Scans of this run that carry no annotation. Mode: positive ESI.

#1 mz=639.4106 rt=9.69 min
603.437 (100), 324.204 (51), 604.443 (39), 601.417 (16), 325.207 (13), 267.133 (9), 605.444 (9), 356.193 (7), 602.427 (6)

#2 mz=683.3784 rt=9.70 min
625.418 (100), 626.420 (36), 683.372 (16), 623.398 (11), 627.433 (7), 80.948 (6), 539.524 (5), 82.944 (5), 681.361 (5), 324.203 (5)

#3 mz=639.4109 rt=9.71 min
603.436 (100), 324.204 (52), 604.437 (32), 601.422 (19), 267.134 (12), 325.210 (12), 605.445 (8), 602.420 (7), 80.949 (6)

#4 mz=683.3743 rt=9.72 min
625.419 (100), 626.422 (32), 683.375 (21), 623.398 (14), 627.417 (8), 324.212 (4), 681.362 (4), 82.945 (4)

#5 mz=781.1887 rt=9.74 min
781.188 (100), 625.418 (14), 355.072 (11), 357.070 (11), 356.073 (11), 223.067 (8), 281.049 (5), 361.023 (5), 372.100 (4), 373.100 (4)

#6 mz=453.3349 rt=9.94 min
187.037 (100), 450.288 (46), 188.038 (14), 451.294 (13), 453.336 (13), 184.891 (5)

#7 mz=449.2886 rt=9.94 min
449.289 (100), 187.035 (10), 184.890 (2), 337.165 (2), 284.814 (1), 338.177 (1), 199.093 (1), 156.077 (1)

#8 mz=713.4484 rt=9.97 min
713.444 (100), 309.257 (8), 430.297 (8), 355.260 (8), 337.255 (4), 184.889 (2), 242.847 (2), 145.102 (2), 264.270 (2), 627.435 (2)

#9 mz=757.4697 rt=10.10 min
757.471 (100), 755.547 (21), 697.475 (10), 723.495 (7), 699.500 (6), 700.490 (6), 701.508 (5), 698.477 (4), 724.484 (4), 80.947 (3)

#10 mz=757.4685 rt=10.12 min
757.472 (100), 755.542 (37), 723.496 (13), 697.480 (7), 724.500 (7), 701.518 (5), 699.484 (4), 216.919 (4), 718.501 (3), 755.728 (3)

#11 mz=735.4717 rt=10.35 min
699.494 (100), 700.499 (49), 677.510 (23), 701.495 (13), 80.948 (11), 678.514 (11), 735.469 (9), 419.255 (7), 732.461 (7), 733.540 (4)

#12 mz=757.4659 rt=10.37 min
757.469 (100), 699.492 (32), 700.492 (11), 701.506 (7), 754.470 (3), 702.507 (2), 678.518 (2)

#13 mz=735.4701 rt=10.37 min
699.493 (100), 700.497 (47), 677.514 (21), 80.948 (16), 701.495 (14), 678.516 (10), 735.468 (9), 669.421 (9), 419.251 (8), 699.406 (5)

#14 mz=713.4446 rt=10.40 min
713.443 (100), 216.921 (2), 355.068 (1)

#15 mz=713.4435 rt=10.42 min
713.445 (100)

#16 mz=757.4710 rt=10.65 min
757.471 (100), 639.494 (12), 640.494 (7), 216.921 (4), 699.502 (3)

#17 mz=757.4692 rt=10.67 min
757.471 (100), 639.496 (21), 640.503 (6), 90.977 (3), 216.925 (3), 140.903 (2), 740.741 (2)

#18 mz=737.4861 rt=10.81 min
701.509 (100), 702.514 (41), 679.529 (21), 675.497 (19), 737.490 (14), 703.516 (14), 80.948 (13), 676.496 (12), 419.258 (9), 669.423 (6)

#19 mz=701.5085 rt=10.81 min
701.507 (100), 419.252 (27), 420.262 (11), 226.953 (6), 698.441 (5), 327.225 (3), 216.922 (3), 158.965 (3)

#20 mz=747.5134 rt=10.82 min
701.511 (100), 702.514 (51), 703.516 (17), 419.258 (11), 676.499 (9), 669.418 (7), 327.228 (7)

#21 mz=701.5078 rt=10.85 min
701.509 (100), 419.253 (32), 355.071 (8), 327.230 (8), 226.955 (7), 420.265 (7), 698.412 (6), 341.017 (6), 438.287 (5)

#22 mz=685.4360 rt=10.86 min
685.435 (100), 685.294 (1), 684.439 (1)

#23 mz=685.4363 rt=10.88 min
685.436 (100)

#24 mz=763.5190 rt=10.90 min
101.071 (100), 701.511 (19), 702.510 (13), 102.075 (7), 703.516 (6), 760.478 (6), 761.478 (5), 419.255 (4)

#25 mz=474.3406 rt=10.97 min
474.340 (100), 208.043 (18), 209.050 (8), 471.332 (3), 158.963 (2), 210.050 (2), 472.325 (1), 90.978 (1)

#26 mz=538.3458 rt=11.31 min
282.280 (100), 283.283 (20), 538.343 (20), 299.307 (18), 281.296 (17), 300.309 (4)

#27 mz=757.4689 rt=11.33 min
757.472 (100), 226.949 (7), 559.510 (5), 560.531 (4)

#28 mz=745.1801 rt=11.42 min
703.528 (100), 745.174 (57), 704.526 (26), 226.949 (10), 419.258 (9)

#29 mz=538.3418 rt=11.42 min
282.280 (100), 538.343 (50), 299.306 (21), 281.296 (19), 283.282 (19)

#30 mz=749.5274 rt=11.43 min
703.525 (100), 704.528 (51), 419.259 (12), 705.532 (9), 669.418 (7)

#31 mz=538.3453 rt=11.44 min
282.280 (100), 538.345 (86), 283.282 (23), 299.306 (23), 281.293 (20), 300.309 (6)

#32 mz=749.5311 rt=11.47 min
703.525 (100), 704.529 (40), 419.253 (12), 705.529 (9)

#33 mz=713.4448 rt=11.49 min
713.447 (100)

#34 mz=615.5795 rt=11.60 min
615.582 (100)

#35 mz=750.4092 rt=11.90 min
709.382 (100), 711.384 (42), 710.386 (38), 712.382 (19), 713.388 (4)

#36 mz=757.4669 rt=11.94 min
757.474 (100), 713.380 (11), 754.756 (10), 226.950 (9), 216.923 (6)

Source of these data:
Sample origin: Homo sapiens
Instrument: maXis
Preparation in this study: Feces extracted in 50% MeOH with sulfamethazine, diluted 10x, C18 reversed-phase UHPLC on a Bruker maXis Impact QTOF.
Extract: 50% methanol
Treatment: with buffer
Clinical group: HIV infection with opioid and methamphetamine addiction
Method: C18 RP-UHPLC, Bruker maXis Impact
Material: feces
Project: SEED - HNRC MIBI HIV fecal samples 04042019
